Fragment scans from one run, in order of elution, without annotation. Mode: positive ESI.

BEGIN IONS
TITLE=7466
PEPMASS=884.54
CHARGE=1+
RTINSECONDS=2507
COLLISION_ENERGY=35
390.94 371
533.47 999
580.46 453
592.22 745
601.29 418
640.41 614
654.96 681
722.57 535
838.55 808
867.18 693
END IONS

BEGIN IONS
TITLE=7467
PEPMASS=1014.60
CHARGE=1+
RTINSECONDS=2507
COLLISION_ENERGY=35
503.48 586
531.63 652
619.15 556
623.39 843
641.02 729
684.36 999
685.45 833
733.24 529
850.90 540
851.82 537
END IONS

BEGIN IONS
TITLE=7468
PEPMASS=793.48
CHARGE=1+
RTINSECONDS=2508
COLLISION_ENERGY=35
612.55 130
613.50 135
631.56 146
637.47 136
659.37 115
663.33 214
681.47 999
695.31 206
706.85 121
775.20 514
END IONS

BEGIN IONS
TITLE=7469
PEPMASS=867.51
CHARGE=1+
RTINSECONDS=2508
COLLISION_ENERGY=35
417.48 461
605.30 746
689.24 627
705.27 504
737.40 411
781.30 421
784.49 442
829.37 419
831.42 661
849.28 999
END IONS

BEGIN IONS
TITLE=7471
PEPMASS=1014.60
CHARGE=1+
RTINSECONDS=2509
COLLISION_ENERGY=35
357.23 222
502.24 340
518.73 457
623.39 999
641.22 959
813.54 332
834.43 249
844.43 302
851.72 221
852.48 228
END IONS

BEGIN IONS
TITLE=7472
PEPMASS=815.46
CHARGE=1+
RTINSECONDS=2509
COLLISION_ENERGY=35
505.26 42
523.22 999
533.24 645
797.43 41
END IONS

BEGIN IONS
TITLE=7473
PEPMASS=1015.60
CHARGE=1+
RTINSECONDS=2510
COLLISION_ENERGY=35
349.28 97
623.36 999
640.58 147
641.27 872
655.36 265
672.24 71
672.88 215
723.17 80
785.25 151
802.83 90
END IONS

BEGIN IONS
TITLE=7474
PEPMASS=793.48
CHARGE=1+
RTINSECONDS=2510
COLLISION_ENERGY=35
501.11 127
533.22 80
613.23 96
631.36 99
663.34 164
681.42 999
707.26 388
743.60 114
757.18 211
775.38 294
END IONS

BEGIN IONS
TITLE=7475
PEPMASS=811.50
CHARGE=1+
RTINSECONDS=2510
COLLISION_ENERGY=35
665.73 56
666.53 107
679.72 193
680.44 402
722.65 120
736.59 999
737.52 303
788.13 208
789.06 67
793.63 84
END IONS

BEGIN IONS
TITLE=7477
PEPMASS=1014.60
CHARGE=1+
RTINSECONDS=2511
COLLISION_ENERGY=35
623.03 332
641.30 235
683.39 205
685.42 999
729.62 165
732.00 256
851.66 228
863.48 141
923.96 248
995.28 290
END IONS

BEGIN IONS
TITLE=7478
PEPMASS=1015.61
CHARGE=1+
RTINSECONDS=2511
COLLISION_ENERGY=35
349.26 126
518.72 145
623.36 570
641.01 999
655.12 355
672.07 144
673.14 290
684.26 194
723.40 230
802.91 104
END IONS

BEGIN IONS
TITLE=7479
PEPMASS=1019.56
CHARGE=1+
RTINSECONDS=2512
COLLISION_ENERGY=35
533.23 144
565.36 52
695.27 999
727.29 543
857.51 187
935.41 52
END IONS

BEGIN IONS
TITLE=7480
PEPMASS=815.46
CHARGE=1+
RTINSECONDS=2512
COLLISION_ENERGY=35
505.28 71
523.16 999
533.23 583
653.32 41
END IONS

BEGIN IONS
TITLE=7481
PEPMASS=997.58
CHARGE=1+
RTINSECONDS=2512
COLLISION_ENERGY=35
401.04 388
629.52 313
655.50 999
665.83 410
673.33 319
737.36 401
745.10 526
797.31 316
835.26 551
835.86 407
END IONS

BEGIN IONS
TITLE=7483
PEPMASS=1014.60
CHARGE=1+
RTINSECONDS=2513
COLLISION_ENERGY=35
405.06 748
695.31 935
731.04 644
732.92 242
965.29 999
END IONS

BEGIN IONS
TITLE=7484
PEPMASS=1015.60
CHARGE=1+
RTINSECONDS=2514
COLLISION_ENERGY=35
349.21 53
623.31 706
640.62 69
641.26 999
642.21 88
655.36 233
672.75 270
673.68 76
723.32 56
785.30 168
END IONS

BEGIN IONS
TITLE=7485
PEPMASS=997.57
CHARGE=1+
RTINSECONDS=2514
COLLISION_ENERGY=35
671.34 390
684.24 402
719.29 468
731.76 683
732.64 796
745.38 642
834.64 563
835.80 999
877.96 395
969.66 675
END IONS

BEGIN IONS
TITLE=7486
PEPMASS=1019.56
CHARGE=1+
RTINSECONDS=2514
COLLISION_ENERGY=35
533.26 128
565.29 68
695.23 999
727.31 672
857.42 178
END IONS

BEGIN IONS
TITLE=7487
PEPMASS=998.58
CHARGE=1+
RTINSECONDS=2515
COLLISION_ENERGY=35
474.60 399
500.88 647
518.24 866
745.33 112
746.32 735
759.32 506
823.11 243
836.54 441
908.80 246
980.42 999
END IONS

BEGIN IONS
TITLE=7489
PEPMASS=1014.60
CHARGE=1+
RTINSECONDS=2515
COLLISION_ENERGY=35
363.14 235
415.83 896
495.04 285
542.38 108
682.36 999
685.48 316
733.46 210
851.65 328
883.14 485
969.74 889
END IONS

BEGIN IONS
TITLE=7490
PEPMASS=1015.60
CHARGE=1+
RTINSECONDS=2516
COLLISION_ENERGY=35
623.36 999
640.54 202
641.22 914
654.80 54
655.43 243
672.32 87
673.08 191
785.35 94
834.63 73
END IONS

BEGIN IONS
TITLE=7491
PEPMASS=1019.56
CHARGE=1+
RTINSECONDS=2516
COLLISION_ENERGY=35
533.24 123
565.28 96
695.29 999
727.33 885
857.47 234
935.41 63
END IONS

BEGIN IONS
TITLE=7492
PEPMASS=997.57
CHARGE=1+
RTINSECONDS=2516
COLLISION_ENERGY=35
518.28 870
521.21 275
673.63 729
684.26 184
739.36 650
745.49 999
834.93 627
881.83 277
936.81 343
953.64 286
END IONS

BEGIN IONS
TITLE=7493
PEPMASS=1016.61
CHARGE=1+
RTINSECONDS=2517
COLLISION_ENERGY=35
331.14 107
356.21 41
363.25 230
372.25 129
437.29 58
518.28 999
END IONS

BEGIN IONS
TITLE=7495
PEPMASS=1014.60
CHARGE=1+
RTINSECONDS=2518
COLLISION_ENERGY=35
518.53 280
685.23 999
686.48 314
717.40 100
733.24 491
734.59 168
835.35 311
852.25 623
873.12 818
908.30 493
END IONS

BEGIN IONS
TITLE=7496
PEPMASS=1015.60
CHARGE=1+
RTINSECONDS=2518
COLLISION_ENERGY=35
623.30 999
640.67 194
641.36 984
655.35 349
672.97 314
785.31 118
816.79 61
833.94 66
834.63 118
978.91 110
END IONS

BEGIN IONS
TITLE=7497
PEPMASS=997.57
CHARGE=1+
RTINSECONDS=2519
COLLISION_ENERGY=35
493.29 245
655.31 368
673.12 233
745.40 865
760.57 341
861.40 412
875.63 878
911.57 641
935.16 999
951.44 277
END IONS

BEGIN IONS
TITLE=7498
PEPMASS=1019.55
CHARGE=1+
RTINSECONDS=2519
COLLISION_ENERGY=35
533.21 127
565.31 119
695.27 999
727.33 974
857.47 235
935.39 75
END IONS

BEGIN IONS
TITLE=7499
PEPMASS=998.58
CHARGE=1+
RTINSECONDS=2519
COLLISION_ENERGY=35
405.00 813
584.50 410
589.38 999
669.14 548
689.34 310
745.64 614
828.46 420
836.32 284
912.60 580
975.46 283
END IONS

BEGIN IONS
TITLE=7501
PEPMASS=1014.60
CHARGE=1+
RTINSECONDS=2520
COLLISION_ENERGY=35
449.52 544
495.34 383
658.37 393
684.36 289
717.51 639
723.48 999
816.58 225
843.85 301
858.80 545
982.36 401
END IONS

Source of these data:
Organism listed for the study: Arabidopsis thaliana
Instrument: LTQ-FT (Thermo Fisher Scientific)
This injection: organism: Arabidopsis thaliana; isolate: KDRI2022_SE20_AT0001; tissue: leaf
Study: Arabidopsis thaliana leaf metabolite analysis for a software test
